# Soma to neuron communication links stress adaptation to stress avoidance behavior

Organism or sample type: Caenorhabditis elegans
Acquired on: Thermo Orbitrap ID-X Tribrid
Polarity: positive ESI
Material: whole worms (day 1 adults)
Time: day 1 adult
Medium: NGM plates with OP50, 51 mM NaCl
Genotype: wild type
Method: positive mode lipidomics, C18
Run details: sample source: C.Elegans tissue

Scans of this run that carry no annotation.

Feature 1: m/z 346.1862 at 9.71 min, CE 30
m/e	Abundance %
337.778	100
129.466	90
119.014	75
88.441	66
61.401	71

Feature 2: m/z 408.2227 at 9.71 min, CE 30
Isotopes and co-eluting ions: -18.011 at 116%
m/e	Abundance %
222.407	100
128.358	89
124.025	90
56.512	94

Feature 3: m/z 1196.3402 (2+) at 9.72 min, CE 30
m/e	Abundance %
1208.167	24
507.081	30
488.731	25
392.340	24
285.139	22
244.114	23
211.315	27
184.074	100

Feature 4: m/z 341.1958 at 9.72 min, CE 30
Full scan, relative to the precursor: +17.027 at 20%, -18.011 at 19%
m/e	Abundance %
322.701	100
177.435	97
159.203	80
151.725	85
147.977	96
79.212	84

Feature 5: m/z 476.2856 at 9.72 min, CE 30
m/e	Abundance %
336.302	85
286.396	94
261.115	84
245.336	75
168.491	85
120.747	85
109.496	84
88.111	92
85.473	82
68.659	100
66.467	78
64.756	80

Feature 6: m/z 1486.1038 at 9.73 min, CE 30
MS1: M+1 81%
m/e	Abundance %
744.555	8
402.408	4
326.314	3
184.073	100

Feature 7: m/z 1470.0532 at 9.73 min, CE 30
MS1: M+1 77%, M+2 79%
m/e	Abundance %
1115.651	7
229.445	6
184.073	100

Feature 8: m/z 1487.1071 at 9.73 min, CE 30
m/e	Abundance %
744.554	10
184.073	100

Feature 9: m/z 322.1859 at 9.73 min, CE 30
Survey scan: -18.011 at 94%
m/e	Abundance %
176.390	78
123.035	91
108.450	100
83.761	95

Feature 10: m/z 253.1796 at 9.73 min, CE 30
m/e	Abundance %
211.375	85
127.811	90
76.332	88
65.682	99
58.204	100

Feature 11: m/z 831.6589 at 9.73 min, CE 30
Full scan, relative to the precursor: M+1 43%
m/e	Abundance %
184.073	100
125.000	2

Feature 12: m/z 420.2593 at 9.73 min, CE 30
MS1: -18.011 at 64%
m/e	Abundance %
125.784	91
106.199	100
77.790	90
59.585	74
53.739	79

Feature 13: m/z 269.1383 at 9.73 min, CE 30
m/e	Abundance %
241.918	100
143.485	94
130.364	88
100.595	87
97.975	77
97.812	87
89.252	84
76.906	96

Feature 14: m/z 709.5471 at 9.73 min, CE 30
m/e	Abundance %
341.706	8
186.078	24
185.076	35
184.073	100
169.040	7
129.003	7
125.845	7
79.088	8

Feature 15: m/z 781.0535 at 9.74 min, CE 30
m/e	Abundance %
185.077	4
184.073	100
86.096	4

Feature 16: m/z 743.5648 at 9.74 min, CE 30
m/e	Abundance %
184.073	100
86.096	3

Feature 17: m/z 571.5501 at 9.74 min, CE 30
m/e	Abundance %
571.553	100
135.118	16
121.100	17
109.100	18
95.086	21
83.086	20
67.054	17

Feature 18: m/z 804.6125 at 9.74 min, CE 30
m/e	Abundance %
745.476	34
622.491	11
621.484	100
600.508	3
599.504	30
465.237	3
463.223	3
185.077	4
184.073	31
146.982	97
135.117	2
95.086	2
86.096	24

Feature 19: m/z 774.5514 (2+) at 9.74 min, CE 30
m/e	Abundance %
851.208	12
583.473	14
502.330	11
202.609	11
184.074	100

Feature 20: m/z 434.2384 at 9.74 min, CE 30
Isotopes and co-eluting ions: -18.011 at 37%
m/e	Abundance %
117.694	100
63.861	83

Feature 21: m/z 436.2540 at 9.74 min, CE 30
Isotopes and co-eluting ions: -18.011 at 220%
m/e	Abundance %
333.294	93
149.024	100
95.278	99
52.813	84

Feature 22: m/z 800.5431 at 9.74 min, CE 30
m/e	Abundance %
797.731	8
601.519	17
560.323	8
541.938	8
531.184	8
185.077	11
184.073	100
146.981	11
127.026	9
91.947	9
86.096	8

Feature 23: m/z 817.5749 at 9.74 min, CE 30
m/e	Abundance %
758.481	39
757.478	7
649.520	5
635.489	6
634.489	100
633.484	22
612.505	26
611.505	4
601.518	9
315.827	2
184.073	22
147.986	6
146.982	98
119.084	3
95.086	3
92.101	2
86.096	26

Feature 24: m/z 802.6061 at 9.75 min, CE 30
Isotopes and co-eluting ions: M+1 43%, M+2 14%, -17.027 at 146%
m/e	Abundance %
744.558	9
536.614	3
423.695	2
293.689	2
184.073	100
113.993	2
86.096	3

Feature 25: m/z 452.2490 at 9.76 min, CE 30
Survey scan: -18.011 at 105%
m/e	Abundance %
172.313	92
112.866	79
62.159	70
54.138	100

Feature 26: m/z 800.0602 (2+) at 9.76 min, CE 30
m/e	Abundance %
817.565	7
621.489	7
225.800	6
204.162	6
198.343	6
186.079	11
185.077	10
184.073	100

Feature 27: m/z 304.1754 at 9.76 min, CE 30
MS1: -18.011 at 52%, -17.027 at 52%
m/e	Abundance %
270.802	83
262.580	89
150.684	94
149.184	96
77.567	87
73.090	100
57.582	92

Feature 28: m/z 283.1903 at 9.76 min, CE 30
m/e	Abundance %
121.589	100
109.723	94
76.438	91

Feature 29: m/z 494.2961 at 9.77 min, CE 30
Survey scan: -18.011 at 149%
m/e	Abundance %
332.333	79
324.341	100
211.180	81
164.943	85

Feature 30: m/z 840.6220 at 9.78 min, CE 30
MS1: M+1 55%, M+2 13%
m/e	Abundance %
782.570	6
184.073	100

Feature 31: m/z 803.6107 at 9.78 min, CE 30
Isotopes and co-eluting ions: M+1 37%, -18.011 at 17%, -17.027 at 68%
m/e	Abundance %
745.472	30
679.767	3
621.485	100
599.501	27
506.440	3
463.222	4
334.088	3
185.076	5
184.073	71
146.982	83
102.005	3
95.086	4
86.096	23

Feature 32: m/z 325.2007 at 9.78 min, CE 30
m/e	Abundance %
190.079	100
98.409	78
89.825	90

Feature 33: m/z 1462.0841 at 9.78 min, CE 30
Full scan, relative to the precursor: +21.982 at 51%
m/e	Abundance %
744.556	3
719.546	2
718.530	3
185.077	6
184.073	100

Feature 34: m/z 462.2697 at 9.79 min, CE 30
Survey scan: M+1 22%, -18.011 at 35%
m/e	Abundance %
346.243	100
246.058	84
111.906	96
98.993	87

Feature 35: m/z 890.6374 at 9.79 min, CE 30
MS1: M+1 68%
m/e	Abundance %
832.589	4
547.310	3
472.212	3
367.393	3
184.073	100

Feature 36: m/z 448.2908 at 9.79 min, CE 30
m/e	Abundance %
300.151	41
285.880	45
102.034	45
88.112	100

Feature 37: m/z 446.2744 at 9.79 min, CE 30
m/e	Abundance %
337.648	89
258.372	83
91.288	94
88.112	100
69.887	93
61.302	71
57.926	78

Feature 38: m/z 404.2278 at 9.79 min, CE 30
m/e	Abundance %
263.841	100
167.920	100
122.987	88
84.064	95
71.916	98

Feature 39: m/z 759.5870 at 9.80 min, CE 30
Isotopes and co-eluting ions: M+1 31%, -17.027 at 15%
m/e	Abundance %
697.613	11
570.544	73
448.954	10
351.930	10
186.079	29
185.077	28
184.073	100

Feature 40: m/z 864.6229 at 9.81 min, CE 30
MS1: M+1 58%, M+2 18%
m/e	Abundance %
806.566	9
509.918	5
407.031	5
259.236	5
184.073	100

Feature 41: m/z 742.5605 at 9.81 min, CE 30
m/e	Abundance %
701.589	32
679.042	28
573.491	55
570.548	83
558.456	33
184.074	100
170.057	31

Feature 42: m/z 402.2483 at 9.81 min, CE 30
m/e	Abundance %
252.849	69
97.064	63
88.112	100
78.490	61
59.377	58
54.692	70

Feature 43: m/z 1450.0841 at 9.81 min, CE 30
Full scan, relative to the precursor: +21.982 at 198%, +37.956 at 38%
m/e	Abundance %
938.995	20
428.254	17
424.508	18
365.683	18
303.304	20
184.073	100

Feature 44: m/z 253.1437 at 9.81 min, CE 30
m/e	Abundance %
124.005	79
115.075	100
105.122	82
103.106	70
56.911	84

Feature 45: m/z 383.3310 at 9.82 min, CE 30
m/e	Abundance %
383.331	100
365.656	26
186.030	27
97.101	25
63.069	25

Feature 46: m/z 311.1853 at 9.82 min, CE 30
m/e	Abundance %
297.867	87
119.787	75
86.804	100
81.294	77
61.184	93
51.877	84

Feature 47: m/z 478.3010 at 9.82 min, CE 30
m/e	Abundance %
88.112	100
69.679	28
56.504	25

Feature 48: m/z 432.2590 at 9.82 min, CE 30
m/e	Abundance %
299.127	68
97.397	70
91.231	82
88.112	100
85.059	68

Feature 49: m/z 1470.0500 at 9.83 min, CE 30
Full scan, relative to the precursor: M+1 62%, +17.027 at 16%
m/e	Abundance %
397.197	8
217.705	8
192.416	8
184.073	100
174.837	7

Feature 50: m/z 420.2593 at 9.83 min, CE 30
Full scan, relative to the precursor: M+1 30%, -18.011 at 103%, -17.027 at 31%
m/e	Abundance %
345.035	87
200.891	81
177.941	80
162.185	90
99.044	100

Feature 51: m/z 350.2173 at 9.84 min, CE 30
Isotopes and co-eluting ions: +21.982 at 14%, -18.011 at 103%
m/e	Abundance %
291.914	99
222.036	100
180.094	99
62.055	93

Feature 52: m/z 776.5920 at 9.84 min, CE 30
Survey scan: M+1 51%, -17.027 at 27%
m/e	Abundance %
184.073	100
177.458	7
115.931	6
94.605	7

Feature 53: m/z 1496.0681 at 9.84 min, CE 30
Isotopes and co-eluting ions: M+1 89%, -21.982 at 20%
m/e	Abundance %
915.917	4
782.572	11
482.593	4
200.687	3
184.073	100

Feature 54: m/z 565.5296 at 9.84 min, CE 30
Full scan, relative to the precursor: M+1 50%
m/e	Abundance %
565.526	21
278.324	16
185.129	100
157.487	20
150.454	14
149.668	12
106.573	16

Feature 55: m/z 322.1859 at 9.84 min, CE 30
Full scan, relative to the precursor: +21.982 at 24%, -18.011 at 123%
m/e	Abundance %
98.753	75
88.388	100
74.215	83
57.681	78

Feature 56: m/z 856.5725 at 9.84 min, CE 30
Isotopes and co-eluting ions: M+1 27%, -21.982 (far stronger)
m/e	Abundance %
856.575	29
797.508	32
673.507	100
672.502	49
651.526	9
600.107	8
184.075	12
146.982	98

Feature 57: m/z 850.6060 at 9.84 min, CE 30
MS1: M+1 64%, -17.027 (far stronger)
m/e	Abundance %
839.413	8
641.622	7
624.494	11
623.505	100
339.289	34
184.073	12
170.058	36

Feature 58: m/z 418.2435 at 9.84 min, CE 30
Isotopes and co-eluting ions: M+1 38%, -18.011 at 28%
m/e	Abundance %
235.660	86
140.975	100
99.044	92
51.973	81

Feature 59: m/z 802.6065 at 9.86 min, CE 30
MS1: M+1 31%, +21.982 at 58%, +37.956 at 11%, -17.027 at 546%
m/e	Abundance %
184.073	100
140.722	8
137.171	7
133.363	8
120.341	9

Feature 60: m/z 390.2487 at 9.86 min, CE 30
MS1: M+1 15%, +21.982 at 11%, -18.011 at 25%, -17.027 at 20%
m/e	Abundance %
167.034	12
165.190	10
149.023	100
107.085	10
